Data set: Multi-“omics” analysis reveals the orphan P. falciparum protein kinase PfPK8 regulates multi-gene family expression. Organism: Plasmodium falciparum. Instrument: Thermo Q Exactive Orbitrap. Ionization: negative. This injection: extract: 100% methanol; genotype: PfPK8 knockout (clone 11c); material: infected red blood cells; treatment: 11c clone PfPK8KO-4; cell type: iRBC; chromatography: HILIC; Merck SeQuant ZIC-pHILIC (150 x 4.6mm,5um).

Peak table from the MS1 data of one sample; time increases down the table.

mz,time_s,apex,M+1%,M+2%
112.978,1245,1.6e5,-,-
98.967,1248,5.4e4,-,-
112.979,1250,9.6e4,-,-
98.967,1253,4.7e4,-,-
100.985,1257,2.7e5,-,-
112.994,1257,1.5e5,-,-
98.967,1259,5.6e4,-,-
239.101,1264,8.9e4,-,-
405.126,1265,8.2e4,16,-
112.998,1266,5.3e4,-,-
417.235,1267,6.0e4,-,-
329.135,1267,5.3e4,-,-
427.106,1267,4.7e4,-,-
238.891,1275,2.4e5,-,-
201.136,1275,1.2e5,10,-
260.872,1276,4.9e4,-,-
89.024,1279,1.9e5,-,-
98.967,1279,5.1e4,-,-
98.967,1283,5.2e4,-,-
112.993,1284,1.7e5,-,-
249.146,1287,2.9e5,14,-
187.145,1287,1.0e5,10,-
128.072,1288,1.0e5,9,-
112.979,1291,1.2e5,-,-
112.993,1294,1.5e5,-,-
116.929,1294,7.5e4,-,-
112.997,1302,6.9e4,-,-
89.024,1303,1.8e5,-,-
90.971,1304,1.6e5,-,-
136.949,1304,1.1e5,-,-
96.960,1305,4.3e5,-,-
98.967,1305,5.1e4,-,-
192.919,1308,4.7e4,-,-
176.942,1311,8.0e4,-,-
90.971,1312,1.8e5,-,-
140.966,1312,1.6e5,-,-
112.977,1313,1.5e5,-,-
89.024,1314,2.0e5,-,-
156.944,1314,1.5e5,-,-
189.073,1319,1.3e5,17,15
131.083,1321,1.9e5,7,-
112.994,1321,1.6e5,-,-
205.051,1321,5.5e4,-,-
112.977,1324,1.5e5,-,-
112.975,1328,1.1e5,-,-
112.992,1328,1.1e5,-,-
222.915,1329,6.6e4,-,-
98.967,1329,4.9e4,-,-
180.958,1330,8.6e4,-,-
90.971,1333,1.7e5,-,-
132.984,1334,6.2e4,-,-
112.979,1339,1.2e5,-,-
158.976,1339,4.8e4,-,-
89.024,1343,2.1e5,-,-
112.994,1343,1.5e5,-,-
148.962,1346,6.9e4,-,-
96.969,1348,4.6e5,-,-
90.971,1348,1.6e5,-,-
112.977,1350,1.8e5,-,-
89.024,1353,2.1e5,-,-
204.090,1354,6.0e4,-,-
96.960,1355,3.0e5,-,-
243.082,1355,1.1e5,23,18
98.967,1355,5.7e4,-,-
488.309,1357,5.2e4,-,-
285.037,1357,4.8e4,-,-
203.089,1358,3.8e5,-,-
713.474,1358,1.0e5,49,48
413.134,1358,6.3e4,-,-
145.111,1358,6.1e4,-,-
427.125,1358,5.8e4,-,-
185.091,1359,4.2e5,-,-
514.326,1359,3.0e5,32,-
219.066,1359,2.3e5,-,-
740.496,1359,1.9e5,36,8
371.177,1359,1.2e5,29,17
265.046,1359,1.1e5,-,-
411.148,1359,1.1e5,33,-
370.234,1359,1.0e5,-,-
386.238,1359,9.8e4,18,-
327.177,1359,9.7e4,-,-
369.251,1359,7.0e4,15,-
433.141,1359,6.0e4,-,-
251.063,1359,5.7e4,-,-
181.060,1359,5.4e4,-,-
181.072,1360,2.6e5,-,-
89.024,1360,2.3e5,-,-
229.081,1360,1.9e5,7,4
347.161,1360,1.7e5,15,-
257.151,1360,1.3e5,15,-
269.073,1360,6.2e4,-,-
515.248,1360,5.4e4,29,-
331.184,1361,3.9e5,25,14
313.186,1361,2.9e5,15,-
459.278,1361,9.1e4,42,-
353.178,1361,7.9e4,9,-
499.272,1361,5.9e4,36,-
265.057,1362,2.6e5,-,-
164.035,1362,2.0e5,-,-
245.055,1362,6.8e4,-,-
387.152,1362,6.4e4,12,11
329.160,1362,5.5e4,13,-
579.236,1362,4.8e4,-,-
112.977,1365,1.8e5,-,-
112.997,1365,1.0e5,-,-
205.086,1368,5.2e4,-,-
112.993,1372,1.9e5,-,-
98.967,1372,4.9e4,-,-
184.968,1378,5.8e4,-,-
112.993,1383,1.7e5,-,-
89.024,1385,2.1e5,-,-
96.969,1386,4.2e5,-,-
112.997,1386,9.2e4,-,-
90.971,1387,1.6e5,-,-
96.960,1388,2.5e5,-,-
148.962,1388,6.3e4,-,-
222.915,1388,5.6e4,-,-
132.984,1388,5.4e4,-,-
180.958,1389,6.9e4,-,-
89.024,1390,2.1e5,-,-
112.979,1390,1.2e5,4,-
136.949,1390,8.0e4,-,-
156.944,1391,1.2e5,-,-
136.940,1393,6.6e4,-,-
96.969,1394,4.0e5,-,-
176.942,1394,5.7e4,17,18
152.927,1394,5.4e4,-,-
158.944,1394,5.4e4,-,-
140.966,1395,1.3e5,-,-
140.978,1396,5.4e4,-,-
96.969,1401,3.8e5,-,-
96.969,1406,3.9e5,-,-
112.977,1409,1.7e5,-,-
112.996,1409,9.9e4,-,-
96.960,1410,2.1e5,-,-
253.077,1412,9.3e4,-,-
173.089,1412,6.3e4,-,-
89.024,1413,2.1e5,-,-
235.079,1413,7.5e4,-,-
467.170,1415,4.9e4,-,-
213.085,1416,2.5e5,-,-
112.993,1416,1.7e5,-,-
173.120,1416,1.7e5,-,-
173.092,1416,1.3e5,-,-
173.084,1416,9.6e4,-,-
293.065,1416,6.9e4,-,-
229.062,1417,1.6e5,-,-
445.191,1417,1.1e5,-,-
98.967,1418,5.5e4,-,-
271.083,1419,1.3e5,-,-
717.418,1419,7.7e4,35,-
521.327,1420,4.5e5,26,5
369.200,1420,4.4e5,14,-
695.439,1420,1.8e5,31,8
174.101,1420,1.2e5,-,-
619.301,1420,1.1e5,22,-
385.166,1420,1.1e5,-,-
156.078,1420,1.0e5,-,-
565.287,1420,7.4e4,25,8
641.279,1420,5.4e4,35,-
89.024,1421,2.4e5,-,-
543.304,1421,1.5e5,30,13
178.060,1421,8.4e4,-,-
583.328,1421,5.3e4,-,-
559.275,1421,5.2e4,37,-
407.144,1421,4.8e4,31,-
391.167,1422,4.8e4,-,-
391.180,1423,5.0e4,-,-
173.088,1424,1.6e5,4,-
112.977,1424,1.6e5,-,-
211.060,1425,9.0e4,-,-
112.977,1427,1.7e5,-,-
112.996,1427,1.2e5,-,-
173.125,1427,1.0e5,-,-
257.087,1428,7.5e4,-,-
173.092,1428,6.0e4,-,-
251.094,1428,5.6e4,-,-
96.960,1431,2.0e5,-,-
112.979,1431,1.0e5,-,-
173.083,1431,4.8e4,-,-
96.960,1433,2.0e5,-,-
96.960,1442,2.0e5,-,-
89.024,1443,2.4e5,-,-
112.979,1446,1.2e5,4,-
96.969,1448,3.7e5,-,-
98.967,1448,4.9e4,-,-
89.024,1450,2.5e5,-,-
112.993,1450,2.1e5,-,-
90.971,1450,1.6e5,-,-
136.949,1450,6.1e4,-,-
136.940,1450,5.1e4,-,-
176.942,1450,5.1e4,-,-
112.976,1451,1.3e5,-,-
118.942,1454,7.7e4,-,-
89.024,1456,2.4e5,-,-
96.960,1456,1.8e5,-,-
112.978,1457,1.7e5,-,-
112.997,1457,8.1e4,-,-
90.971,1460,1.7e5,-,-
112.993,1461,1.6e5,-,-
96.969,1462,3.2e5,-,-
112.976,1464,1.2e5,-,-
120.972,1465,5.0e4,-,-
96.960,1466,2.0e5,-,-
112.994,1469,1.7e5,-,-
112.995,1472,1.1e5,-,-
112.992,1479,1.2e5,-,-
101.061,1481,6.6e4,-,-
112.999,1482,4.9e4,-,-
89.024,1483,2.3e5,-,-
112.977,1483,1.8e5,-,-
96.960,1484,1.7e5,-,-
112.997,1484,5.2e4,-,-
96.969,1488,3.2e5,-,-
112.973,1488,5.6e4,-,-
89.024,1508,2.2e5,-,-
148.962,1509,7.8e4,-,-
132.984,1509,5.8e4,-,-
112.973,1512,1.0e5,-,-
112.975,1516,8.5e4,-,-
90.971,1520,1.7e5,-,-
112.977,1520,1.7e5,-,-
89.024,1522,2.3e5,-,-
96.960,1522,1.6e5,-,-
94.993,1522,1.2e5,-,-
91.022,1522,6.7e4,-,-
101.061,1522,6.6e4,-,-
112.993,1524,1.8e5,-,-
112.994,1530,1.8e5,-,-
90.971,1530,1.7e5,-,-
98.967,1530,5.1e4,-,-
88.040,1530,4.9e4,-,-
112.979,1534,1.1e5,-,-
112.977,1538,2.1e5,-,-
156.944,1545,1.5e5,-,-
180.958,1548,1.5e5,13,14
158.934,1548,4.9e4,-,-
246.930,1549,1.4e5,12,18
222.915,1549,1.1e5,-,-
112.996,1549,1.1e5,-,-
204.913,1549,5.7e4,-,-
158.944,1549,5.0e4,-,-
328.879,1550,8.5e4,-,-
262.907,1550,6.4e4,-,-
352.894,1552,7.0e4,15,-
394.850,1552,6.5e4,-,-
434.843,1552,5.0e4,-,-
303.903,1553,1.5e5,19,-
250.920,1553,1.2e5,18,-
291.895,1553,8.6e4,-,-
364.873,1553,7.8e4,-,-
311.892,1553,6.4e4,-,-
239.930,1553,5.9e4,-,-
283.907,1553,5.6e4,-,-
503.823,1553,5.2e4,-,-
418.867,1553,5.0e4,41,-
356.885,1554,1.3e5,23,-
336.888,1554,1.2e5,25,-
409.867,1554,1.1e5,19,-
344.877,1554,1.0e5,-,-
397.859,1554,7.5e4,-,-
462.847,1554,7.2e4,37,-
417.856,1554,6.7e4,-,-
450.842,1554,6.3e4,-,-
385.865,1554,5.2e4,-,-
442.852,1555,8.5e4,-,-
780.743,1555,6.1e4,-,-
98.967,1555,5.1e4,-,-
112.994,1557,1.6e5,-,-
689.444,1558,5.1e4,-,-
91.022,1559,7.5e4,-,-
683.769,1559,6.1e4,-,-
115.040,1560,9.0e4,-,-
724.769,1560,8.5e4,-,-
772.243,1560,7.6e4,-,-
833.737,1560,6.7e4,-,-
686.280,1560,6.6e4,-,-
580.815,1560,6.5e4,-,-
89.024,1561,2.8e5,-,-
112.977,1561,2.0e5,-,-
966.012,1561,9.1e4,-,-
112.997,1561,7.5e4,-,-
1001.331,1562,1.0e5,-,-
100.992,1564,4.0e5,-,-
144.988,1564,1.4e5,-,-
1003.669,1564,1.3e5,-,-
895.367,1564,1.2e5,-,-
1049.985,1565,7.2e4,-,-
866.716,1567,1.6e5,-,-
166.942,1568,2.1e5,-,-
140.966,1568,1.8e5,-,-
792.241,1568,1.7e5,-,-
323.905,1568,8.1e4,-,-
273.925,1568,7.4e4,-,-
208.954,1569,2.5e5,-,-
136.983,1569,1.9e5,-,-
228.950,1570,3.7e5,-,-
315.401,1570,1.6e5,-,-
739.763,1570,9.3e4,-,-
163.963,1571,1.9e5,-,-
661.451,1571,1.9e5,-,-
145.984,1571,1.7e5,-,-
931.692,1572,4.0e5,-,-
732.093,1572,3.4e5,-,-
420.864,1572,2.8e5,-,-
648.119,1572,2.3e5,-,-
825.227,1572,2.2e5,-,-
122.953,1572,2.0e5,-,-
769.772,1572,1.1e5,-,-
140.991,1572,1.1e5,-,-
101.061,1572,1.0e5,-,-
142.982,1572,7.7e4,-,-
983.671,1573,4.3e5,-,-
754.082,1573,4.1e5,-,-
663.807,1573,3.4e5,-,-
950.690,1573,3.2e5,-,-
686.279,1573,3.1e5,-,-
241.921,1573,8.6e4,-,-
760.752,1574,3.9e5,-,-
515.851,1574,3.9e5,-,-
473.859,1574,3.4e5,-,-
739.261,1574,3.0e5,-,-
560.316,1574,2.8e5,-,-
258.942,1574,2.4e5,-,-
115.001,1574,2.2e5,-,-
124.983,1574,1.3e5,-,-
972.683,1574,1.1e5,-,-
242.947,1574,9.4e4,-,-
767.415,1575,4.5e5,-,-
696.776,1575,4.2e5,-,-
1098.654,1575,4.2e5,-,-
749.760,1575,4.1e5,-,-
621.814,1575,3.9e5,-,-
613.298,1575,3.9e5,-,-
643.797,1575,3.9e5,-,-
666.280,1575,3.6e5,67,-
152.978,1575,3.5e5,-,-
91.639,1575,3.3e5,-,-
860.047,1575,3.1e5,-,-
495.840,1575,3.1e5,-,-
932.693,1575,2.7e5,-,-
855.724,1575,2.2e5,-,-
772.245,1575,1.3e5,-,-
103.412,1575,1.2e5,-,-
702.793,1575,1.0e5,-,-
400.812,1575,4.7e5,-,-
303.908,1575,4.4e5,-,-
294.868,1575,4.1e5,-,-
707.769,1575,3.8e5,-,-
334.854,1575,3.6e5,-,-
789.404,1575,3.5e5,-,-
780.758,1575,3.3e5,-,-
813.735,1575,3.0e5,-,-
866.718,1575,3.0e5,-,-
895.366,1575,2.6e5,-,-
184.951,1575,2.5e5,-,-
164.964,1575,2.1e5,-,-
944.022,1575,1.2e5,-,-
652.789,1576,4.6e5,-,-
674.796,1576,3.9e5,-,-
838.056,1576,3.8e5,-,-
580.313,1576,2.9e5,-,-
719.263,1576,2.5e5,98,-
294.947,1576,2.3e5,-,-
833.742,1576,2.2e5,-,-
758.756,1576,2.1e5,-,-
261.918,1576,1.8e5,-,-
537.832,1578,4.2e5,-,-
334.939,1578,4.1e5,-,-
610.823,1578,3.8e5,-,-
970.685,1578,3.7e5,-,-
886.725,1578,3.0e5,-,-
873.378,1578,2.0e5,-,-
162.942,1578,1.0e5,-,-
727.780,1578,9.9e4,-,-
100.218,1578,8.2e4,-,-
400.925,1578,4.5e5,-,-
162.975,1578,3.3e5,-,-
162.949,1578,2.8e5,-,-
166.972,1578,2.8e5,-,-
144.988,1578,2.6e5,-,-
206.971,1578,2.3e5,-,-
758.773,1578,2.0e5,-,-
966.012,1578,1.6e5,-,-
166.944,1579,3.1e5,-,-
144.964,1579,3.1e5,-,-
206.929,1579,2.0e5,-,-
144.991,1579,1.8e5,-,-
141.981,1579,1.5e5,-,-
188.958,1581,2.7e5,-,-
122.960,1581,2.0e5,-,-
979.342,1581,1.2e5,-,-
825.395,1581,9.8e4,-,-
91.022,1581,9.1e4,-,-
180.958,1582,9.2e4,-,-
154.994,1582,8.4e4,-,-
122.983,1582,6.5e4,-,-
157.087,1584,5.2e4,-,-
919.695,1584,4.9e4,-,-
112.994,1586,2.1e5,-,-
